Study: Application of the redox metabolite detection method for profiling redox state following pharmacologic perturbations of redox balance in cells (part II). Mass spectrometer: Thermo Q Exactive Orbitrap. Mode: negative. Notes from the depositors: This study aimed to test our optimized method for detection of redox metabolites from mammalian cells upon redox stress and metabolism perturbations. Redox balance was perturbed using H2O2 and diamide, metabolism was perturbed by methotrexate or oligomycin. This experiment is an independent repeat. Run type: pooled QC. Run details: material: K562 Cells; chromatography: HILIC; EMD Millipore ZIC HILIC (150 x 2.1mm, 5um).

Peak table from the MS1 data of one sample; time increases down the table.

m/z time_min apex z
239.035 10.52 6.8e4 -
318.967 10.52 4.1e4 -
511.963 10.52 3.8e4 -
489.994 10.52 3.8e4 -
188.020 10.52 3.4e4 -
95.980 10.56 9.2e4 -
112.988 10.56 7.1e4 -
162.960 10.56 5.7e4 -
246.930 10.56 4.8e4 -
172.958 10.56 4.7e4 -
116.080 10.56 3.5e4 -
322.045 10.60 4.1e4 -
238.128 10.60 3.8e4 -
224.916 10.61 6.5e4 -
383.048 10.63 2.1e5 -
158.944 10.63 1.0e5 -
220.900 10.63 8.5e4 -
103.004 10.63 8.5e4 -
176.942 10.63 7.6e4 -
238.911 10.63 7.2e4 -
260.893 10.63 6.1e4 -
243.042 10.63 5.9e4 -
248.979 10.63 5.7e4 -
228.028 10.63 5.5e4 -
310.979 10.63 5.4e4 -
230.968 10.63 4.7e4 -
254.876 10.63 4.4e4 -
219.062 10.63 3.6e4 -
401.058 10.65 1.4e5 1
408.956 10.65 3.4e4 -
277.944 10.67 2.0e5 -
136.950 10.67 1.3e5 -
280.036 10.67 5.5e4 -
419.069 10.67 5.0e4 -
136.962 10.67 4.9e4 -
116.983 10.67 4.4e4 -
473.081 10.67 4.2e4 -
352.853 10.67 4.0e4 -
330.953 10.67 3.8e4 -
407.028 10.69 1.7e5 -
409.044 10.69 1.2e5 1
276.980 10.69 3.7e4 -
425.039 10.70 2.6e5 1
118.952 10.70 1.4e5 -
216.916 10.70 1.0e5 -
343.949 10.70 6.5e4 -
238.898 10.70 6.5e4 -
453.994 10.70 5.7e4 -
406.033 10.70 5.5e4 -
341.020 10.70 5.0e4 -
172.143 10.70 4.8e4 -
510.845 10.70 4.2e4 -
438.996 10.70 3.8e4 -
142.999 10.70 3.4e4 -
502.952 10.72 9.6e4 1
428.847 10.72 9.0e4 -
115.077 10.74 4.4e5 -
319.037 10.74 3.5e5 1
532.842 10.74 2.4e5 -
480.983 10.74 2.1e5 1
377.013 10.74 1.5e5 1
434.852 10.74 1.4e5 -
492.943 10.74 1.3e5 1
630.823 10.74 1.2e5 -
512.823 10.74 1.1e5 -
427.055 10.74 1.0e5 -
391.033 10.74 9.5e4 -
526.825 10.74 9.0e4 -
467.046 10.74 8.4e4 -
534.805 10.74 7.9e4 -
96.966 10.74 7.5e4 -
395.028 10.74 7.3e4 -
96.977 10.74 6.8e4 -
378.982 10.74 5.6e4 -
107.050 10.74 5.4e4 -
323.062 10.74 5.3e4 -
510.861 10.74 5.2e4 -
436.828 10.74 5.0e4 -
184.961 10.74 4.6e4 -
437.035 10.74 4.6e4 -
347.003 10.74 4.6e4 -
475.990 10.74 4.5e4 -
296.895 10.74 4.4e4 -
232.894 10.74 3.9e4 -
451.050 10.74 3.9e4 -
281.005 10.74 3.8e4 -
426.938 10.74 3.6e4 -
556.787 10.74 3.4e4 -
412.870 10.76 3.5e5 1
361.018 10.76 1.5e5 -
414.847 10.76 1.3e5 -
349.023 10.78 3.0e5 1
174.017 10.78 1.7e5 -
274.025 10.78 1.6e5 -
252.973 10.78 1.3e5 -
314.893 10.78 1.2e5 -
72.993 10.78 1.1e5 -
319.012 10.78 1.1e5 -
230.991 10.78 1.0e5 -
299.003 10.78 1.0e5 -
